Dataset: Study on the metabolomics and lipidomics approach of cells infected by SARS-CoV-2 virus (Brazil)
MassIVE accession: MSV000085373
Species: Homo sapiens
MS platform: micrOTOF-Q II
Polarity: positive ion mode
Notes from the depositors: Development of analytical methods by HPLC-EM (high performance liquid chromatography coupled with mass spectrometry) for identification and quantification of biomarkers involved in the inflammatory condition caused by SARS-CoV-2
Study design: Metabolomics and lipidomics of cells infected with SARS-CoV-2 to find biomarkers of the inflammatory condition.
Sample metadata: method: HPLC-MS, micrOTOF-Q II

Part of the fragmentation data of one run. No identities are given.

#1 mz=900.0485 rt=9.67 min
Strong (above 33% of base peak):
146.9874; 396.0327; 397.0321; 398.0385; 520.3157; 555.0439; 557.0435; 690.9961; 756.9590; 885.1465

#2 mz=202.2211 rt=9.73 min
Strong (above 33% of base peak):
100.1096; 142.1549
Medium (8-33%):
101.1143; 105.0613; 143.1613; 202.2185
Weak (below 8%):
143.9635

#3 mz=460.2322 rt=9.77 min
Strong (above 33% of base peak):
103.0370; 302.0079; 303.0211; 346.0026; 347.0116; 389.0215; 397.2068
Medium (8-33%):
104.0460; 311.1591; 443.2012

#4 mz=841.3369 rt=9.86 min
Strong (above 33% of base peak):
104.1032; 496.3383; 497.3396
Medium (8-33%):
478.3253; 479.3337; 498.3507
Weak (below 8%):
496.4998; 518.3110; 519.3177; 529.0732

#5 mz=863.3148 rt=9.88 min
Strong (above 33% of base peak):
104.1035; 265.2700; 496.3281; 521.5110; 863.3093
Medium (8-33%):
283.2706; 459.2376; 460.2654; 518.3032; 520.3337

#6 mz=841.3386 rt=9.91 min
Strong (above 33% of base peak):
496.3370; 497.3432
Medium (8-33%):
104.1081; 478.3312; 479.3279; 498.3387; 518.3145; 534.2973; 824.3295
Weak (below 8%):
459.2399

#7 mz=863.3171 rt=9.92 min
Strong (above 33% of base peak):
104.1040; 264.2588; 459.2427; 496.3360; 518.3251
Medium (8-33%):
265.2639; 460.2549; 497.3594; 845.5862; 846.6096

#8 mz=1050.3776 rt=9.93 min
Strong (above 33% of base peak):
496.3368
Medium (8-33%):
104.1055; 497.3401
Weak (below 8%):
478.3321; 498.3312; 518.3282

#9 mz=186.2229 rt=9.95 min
Strong (above 33% of base peak):
130.1544
Medium (8-33%):
131.1531
Weak (below 8%):
130.0690; 144.9278; 149.8214

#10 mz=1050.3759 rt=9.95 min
Strong (above 33% of base peak):
496.3376
Medium (8-33%):
104.1047; 497.3403
Weak (below 8%):
478.3281; 498.3412; 518.3127

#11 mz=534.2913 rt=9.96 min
Strong (above 33% of base peak):
104.1047; 475.2248; 534.2969
Medium (8-33%):
347.0170; 476.2231
Weak (below 8%):
237.0582; 330.2113; 346.0042; 416.3058; 532.1722

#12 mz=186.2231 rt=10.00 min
Strong (above 33% of base peak):
130.1558
Medium (8-33%):
128.1419; 131.1665; 186.2254
Weak (below 8%):
121.9427

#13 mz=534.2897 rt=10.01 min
Strong (above 33% of base peak):
103.0340; 104.1050; 475.2305; 534.2964
Medium (8-33%):
321.2589; 363.8088; 450.1375; 476.2127; 482.7992; 532.2098

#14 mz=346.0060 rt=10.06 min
Strong (above 33% of base peak):
112.0948; 302.0218
Medium (8-33%):
97.0707; 98.0777; 99.0861; 111.0895; 258.0350; 303.0226; 327.2821
Weak (below 8%):
156.1277

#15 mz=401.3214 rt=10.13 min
Strong (above 33% of base peak):
277.2199; 278.2154; 295.2239; 296.2250; 365.2956
Medium (8-33%):
91.0460; 131.0888; 139.0991; 302.0279; 367.9850

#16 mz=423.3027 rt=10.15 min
Strong (above 33% of base peak):
423.3063
Medium (8-33%):
421.1606
Weak (below 8%):
98.0617; 266.2018; 279.2979; 283.9829; 307.1221; 361.1412; 369.1469; 370.9603

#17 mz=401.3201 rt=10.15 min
Strong (above 33% of base peak):
277.2093; 278.2104; 295.2394
Medium (8-33%):
91.0628; 103.0331; 124.0026; 280.0020; 296.2205; 302.0219; 399.2000

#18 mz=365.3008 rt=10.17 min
Strong (above 33% of base peak):
112.0949; 302.0211; 346.0013
Medium (8-33%):
264.9841; 303.0190; 305.0326; 347.0080; 348.0200
Weak (below 8%):
259.0359; 279.9861

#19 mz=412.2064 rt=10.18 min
Strong (above 33% of base peak):
104.1024; 412.2075
Medium (8-33%):
98.9762; 109.0870; 117.0907; 125.0035; 184.0692; 271.0397; 325.0170; 394.1887

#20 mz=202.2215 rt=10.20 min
Strong (above 33% of base peak):
100.1089; 142.1563
Medium (8-33%):
101.1082
Weak (below 8%):
96.9243; 123.9446; 142.0677; 143.1599; 149.1397

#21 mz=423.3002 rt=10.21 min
Strong (above 33% of base peak):
423.3037
Medium (8-33%):
421.1643
Weak (below 8%):
127.1088; 185.8638; 285.1943; 339.1137; 344.0128; 363.1851; 406.4184; 420.9030

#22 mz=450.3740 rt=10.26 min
Strong (above 33% of base peak):
109.1016; 127.1173; 146.1295; 302.0218; 302.1436
Medium (8-33%):
303.0269; 371.2310; 391.3435; 415.3708; 422.4008

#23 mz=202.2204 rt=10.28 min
Strong (above 33% of base peak):
100.1092; 142.1578; 143.1575
Medium (8-33%):
132.9510; 137.9592; 144.1396
Weak (below 8%):
98.0836; 100.0297; 143.0677; 146.1483

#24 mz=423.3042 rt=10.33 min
Strong (above 33% of base peak):
423.3065
Medium (8-33%):
421.1796
Weak (below 8%):
127.9757; 133.0800; 263.1465; 295.9929; 323.9875; 341.9435; 346.0018; 388.0192

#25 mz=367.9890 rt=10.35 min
Strong (above 33% of base peak):
105.0645; 264.9931; 324.0071; 325.0099
Medium (8-33%):
91.0491; 265.9744; 280.0131; 303.2756; 304.0280; 335.2353

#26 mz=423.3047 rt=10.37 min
Strong (above 33% of base peak):
421.1635; 423.3034
Weak (below 8%):
109.0598; 133.0847; 303.1915; 304.0322; 306.9180; 307.0341; 331.0007; 360.1466

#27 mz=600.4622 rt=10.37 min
Strong (above 33% of base peak):
371.2256; 415.2509; 440.0035; 600.4567
Medium (8-33%):
283.1761; 327.1962; 341.2959; 406.9644; 413.9970; 416.2574

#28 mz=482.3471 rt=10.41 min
Strong (above 33% of base peak):
104.1063; 341.3022
Medium (8-33%):
124.9992; 310.2924; 342.2954; 463.3504
Weak (below 8%):
105.0983; 133.0879; 302.0271; 346.9587

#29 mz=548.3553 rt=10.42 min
Strong (above 33% of base peak):
104.1024; 124.9956; 414.3034; 530.3615
Medium (8-33%):
103.0359; 298.3498; 415.3111; 416.2934; 485.2479; 546.3556

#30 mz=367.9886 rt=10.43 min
Strong (above 33% of base peak):
264.9935; 280.0070; 323.9955
Medium (8-33%):
95.0820; 105.0673; 107.0814; 281.9820; 287.2711; 324.3151; 325.0107

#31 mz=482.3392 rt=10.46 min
Strong (above 33% of base peak):
104.1054; 341.2997
Medium (8-33%):
125.0009; 342.3109
Weak (below 8%):
98.9775; 283.1760; 310.2931; 421.2672; 464.3354; 480.5070

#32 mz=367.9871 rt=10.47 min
Strong (above 33% of base peak):
95.0810; 264.9878; 280.0127; 323.9943
Medium (8-33%):
121.1045; 261.2612; 296.1715; 310.0650; 310.2098; 324.9988

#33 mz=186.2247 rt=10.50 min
Strong (above 33% of base peak):
130.1596
Medium (8-33%):
128.1414; 131.1590
Weak (below 8%):
132.0810

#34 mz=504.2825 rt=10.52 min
Strong (above 33% of base peak):
103.0360; 461.2659
Medium (8-33%):
279.2520; 302.0194; 371.1421; 414.9590; 441.2284; 443.2401; 445.2702; 462.2558

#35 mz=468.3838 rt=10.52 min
Strong (above 33% of base peak):
283.1728; 284.1725; 323.9984; 389.9833; 425.2103; 451.3728; 452.3678; 466.1981
Medium (8-33%):
284.2463; 285.1878

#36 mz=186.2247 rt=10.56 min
Strong (above 33% of base peak):
130.1572
Medium (8-33%):
128.1375; 131.1651; 146.0497
Weak (below 8%):
130.0181; 139.0847; 139.9814

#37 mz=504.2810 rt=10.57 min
Strong (above 33% of base peak):
461.2579
Medium (8-33%):
120.9731; 248.9007; 441.2196; 443.2430; 444.3029; 462.2729; 486.3111; 487.2512; 502.3793

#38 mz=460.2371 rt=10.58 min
Strong (above 33% of base peak):
103.0372; 126.0019; 346.0024
Medium (8-33%):
103.9774; 109.0613; 279.1352; 323.1512; 341.1805; 354.1821; 362.2738

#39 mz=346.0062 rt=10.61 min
Strong (above 33% of base peak):
112.1000; 258.0307; 302.0195; 346.0027
Medium (8-33%):
99.0815; 99.9437; 111.0900; 164.9971; 303.0219; 307.8983

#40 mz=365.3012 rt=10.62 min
Strong (above 33% of base peak):
302.0201; 346.0122
Medium (8-33%):
97.0778; 99.0917; 112.0942; 146.9954; 264.9855; 303.0210; 304.0458; 347.0146

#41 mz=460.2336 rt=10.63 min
Strong (above 33% of base peak):
103.0371; 443.2096
Medium (8-33%):
119.0787; 148.1139; 285.0049; 303.0365; 346.0002; 385.1942; 397.1959; 458.1368

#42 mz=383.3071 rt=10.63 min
Strong (above 33% of base peak):
110.0065; 267.9521; 273.1696; 280.9523; 303.0183; 306.0054; 324.0132; 339.9714; 346.0132; 381.3162

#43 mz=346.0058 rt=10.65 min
Strong (above 33% of base peak):
97.0678; 99.0852; 112.0964; 302.0173
Medium (8-33%):
107.0671; 111.0925; 251.0741; 258.0306; 300.0164; 346.0085

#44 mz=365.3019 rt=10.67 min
Strong (above 33% of base peak):
302.0187; 346.0031
Medium (8-33%):
99.0895; 112.0925; 189.0276; 258.0311; 264.9742; 303.0113; 324.0029; 347.0045

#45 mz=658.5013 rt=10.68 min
Strong (above 33% of base peak):
459.2776; 460.2723; 658.5079
Medium (8-33%):
308.2972; 346.0195; 377.2712; 415.2486; 642.4984
Weak (below 8%):
324.0028; 615.2556

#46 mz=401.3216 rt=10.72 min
Strong (above 33% of base peak):
277.2134; 295.2210; 365.3072; 401.3240
Medium (8-33%):
91.0489; 95.0767; 107.0866; 121.0928; 318.2975; 339.8380

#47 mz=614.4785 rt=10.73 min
Strong (above 33% of base peak):
415.2510; 614.4708
Medium (8-33%):
327.2062; 371.2224; 416.2657; 455.9835
Weak (below 8%):
324.0239; 353.2082; 389.9899; 597.4554

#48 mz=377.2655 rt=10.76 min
Strong (above 33% of base peak):
95.0797; 261.1350; 271.2292; 293.1331; 314.1341; 319.1447; 358.3014; 361.3006; 362.8973; 375.2423

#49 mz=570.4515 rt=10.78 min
Strong (above 33% of base peak):
371.2291
Medium (8-33%):
283.1707; 327.2063; 372.2282; 570.4492
Weak (below 8%):
121.0925; 322.9775; 383.9669; 470.2845; 568.4135

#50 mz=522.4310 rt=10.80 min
Strong (above 33% of base peak):
104.1012; 145.1175; 270.3079; 346.0099; 385.1634; 389.9620; 399.2899
Medium (8-33%):
387.2076; 433.3199; 498.8282

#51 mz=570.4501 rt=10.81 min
Strong (above 33% of base peak):
371.2267
Medium (8-33%):
133.0909; 163.1270; 311.3014; 367.9853; 372.2237; 377.2593; 530.1963; 553.4165
Weak (below 8%):
470.2738

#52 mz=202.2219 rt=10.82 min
Strong (above 33% of base peak):
100.1096; 142.1577
Medium (8-33%):
128.1360
Weak (below 8%):
97.9368; 98.0887; 99.0969; 100.0465; 101.1107; 142.0780; 143.1515

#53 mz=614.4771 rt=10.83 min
Strong (above 33% of base peak):
415.2539; 614.4830
Medium (8-33%):
416.2473; 455.9677; 597.4614; 598.4528
Weak (below 8%):
110.1261; 249.0479; 386.3055; 579.2897

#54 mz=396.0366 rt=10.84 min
Strong (above 33% of base peak):
95.0783; 148.0697; 149.0169; 280.0415; 280.1795; 296.2510; 302.0291; 338.9598; 377.2939; 379.3228

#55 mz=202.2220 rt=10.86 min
Strong (above 33% of base peak):
100.1054; 142.1579
Medium (8-33%):
143.1634
Weak (below 8%):
101.1160; 109.1038; 128.1375; 146.1860

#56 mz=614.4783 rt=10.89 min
Strong (above 33% of base peak):
415.2587; 416.2501; 597.4437; 614.4853
Medium (8-33%):
95.0611; 283.1407; 327.2100; 379.9574; 447.0350; 459.2856

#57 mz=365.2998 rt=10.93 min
Strong (above 33% of base peak):
112.0982; 302.0140; 346.0080
Medium (8-33%):
98.0709; 111.0991; 113.0984; 264.9901; 295.2369; 329.2683; 347.0139

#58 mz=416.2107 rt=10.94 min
Strong (above 33% of base peak):
103.0417; 277.2086; 295.2260; 365.3063
Medium (8-33%):
91.0523; 95.0776; 105.0676; 107.0944; 353.1689; 414.2982

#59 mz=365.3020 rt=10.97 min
Strong (above 33% of base peak):
302.0183; 346.0105
Medium (8-33%):
97.0690; 111.0942; 112.1181; 131.9739; 205.1450; 303.0262; 324.0495; 329.1423

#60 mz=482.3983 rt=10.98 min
Strong (above 33% of base peak):
283.1717
Medium (8-33%):
125.1288; 134.0937; 265.2035; 284.1795; 305.2537; 341.2999; 441.3398; 463.3375; 464.3062
